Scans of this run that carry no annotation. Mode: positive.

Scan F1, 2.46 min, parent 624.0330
#mz;rel_int
212.910;4
331.954;5
393.966;6
395.965;4
413.986;5
457.990;4
475.990;6
477.987;12
540.005;23
558.019;10
622.028;100
624.038;4

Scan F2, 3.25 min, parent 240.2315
#mz;rel_int
93.072;5
135.114;8
145.097;8
163.112;15
181.122;100
182.127;16

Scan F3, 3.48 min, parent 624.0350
#mz;rel_int
212.910;5
311.951;6
331.952;7
336.964;5
393.974;4
413.982;7
415.970;5
455.980;6
475.998;9
477.987;6
540.007;15
558.016;7
622.028;100
622.116;6
624.032;7

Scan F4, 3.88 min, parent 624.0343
#mz;rel_int
289.947;5
290.004;6
331.956;6
371.977;5
373.959;4
393.967;11
413.986;4
455.992;5
477.987;6
540.007;18
558.016;4
622.029;100
624.029;6

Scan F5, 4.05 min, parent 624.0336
#mz;rel_int
248.978;4
268.987;4
289.955;4
331.959;6
351.961;6
393.967;5
457.985;5
477.984;6
540.008;13
558.007;6
622.029;100
624.035;5

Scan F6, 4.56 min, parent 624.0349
#mz;rel_int
540.000;13
558.009;6
622.030;100

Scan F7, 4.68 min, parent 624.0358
#mz;rel_int
247.932;5
291.935;7
331.958;12
337.099;4
351.957;6
393.970;12
413.972;5
415.980;4
455.988;7
477.988;6
540.007;12
558.017;7
622.030;100

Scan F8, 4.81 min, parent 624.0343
#mz;rel_int
243.945;5
287.954;4
289.939;6
290.925;6
331.953;6
337.096;6
393.976;6
413.979;6
475.992;8
477.993;5
540.002;11
558.011;10
622.029;100
622.110;6
624.033;8

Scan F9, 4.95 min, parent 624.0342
#mz;rel_int
243.951;6
269.936;5
290.931;4
333.947;5
338.105;5
393.964;6
475.994;10
477.983;7
496.000;6
540.005;11
558.017;8
622.028;100
624.039;5

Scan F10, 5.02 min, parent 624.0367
#mz;rel_int
125.993;6
207.985;5
247.933;6
267.942;5
288.930;5
289.949;6
331.964;5
333.946;6
351.955;6
393.974;5
413.973;4
415.967;4
455.989;5
475.996;8
540.006;13
558.012;6
622.030;100

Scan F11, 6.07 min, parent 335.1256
#mz;rel_int
333.210;5
335.124;100

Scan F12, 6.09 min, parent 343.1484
#mz;rel_int
105.034;6
163.077;8
187.005;4
243.077;4
301.137;4
341.218;5
343.148;100

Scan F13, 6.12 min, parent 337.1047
#mz;rel_int
335.125;32
335.182;5
337.105;100

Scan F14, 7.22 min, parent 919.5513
#mz;rel_int
173.133;9
269.227;10
270.230;5
291.208;29
292.210;4
351.228;35
352.235;11
411.251;34
412.249;11
471.272;100
472.275;29
473.281;7

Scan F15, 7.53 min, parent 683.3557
#mz;rel_int
309.221;7
335.127;5
337.105;100
337.154;9
338.108;32
339.246;5
369.238;11
370.246;10

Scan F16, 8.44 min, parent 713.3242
#mz;rel_int
244.080;5
337.111;9
338.108;9
399.211;100
400.217;36
401.207;14
402.203;6

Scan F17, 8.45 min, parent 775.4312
#mz;rel_int
119.085;7
163.112;4
301.207;4
399.210;100
400.213;32
401.208;13

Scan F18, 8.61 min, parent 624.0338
#mz;rel_int
351.958;9
540.010;11
622.028;100
624.041;5

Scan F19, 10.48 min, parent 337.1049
#mz;rel_int
335.191;4
337.105;100

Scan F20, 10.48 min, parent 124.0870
#mz;rel_int
105.074;9
124.087;100

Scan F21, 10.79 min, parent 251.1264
#mz;rel_int
158.078;5
172.097;100
186.114;15
194.079;11

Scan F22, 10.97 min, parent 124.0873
#mz;rel_int
122.104;5
124.088;100

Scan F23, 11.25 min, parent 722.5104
#mz;rel_int
184.893;4
397.279;6
439.202;6
495.267;11
496.265;10
551.331;4
663.452;15
664.453;8
685.435;100
686.436;23
722.505;7

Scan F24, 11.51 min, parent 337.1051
#mz;rel_int
337.105;100
337.156;12
337.229;4

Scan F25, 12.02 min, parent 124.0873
#mz;rel_int
108.065;4
124.087;100

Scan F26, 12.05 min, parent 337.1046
#mz;rel_int
335.182;12
337.106;100

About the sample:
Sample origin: Cyanobacteria
MS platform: maXis
Project: Cyanobacteria Plate 32 33 34
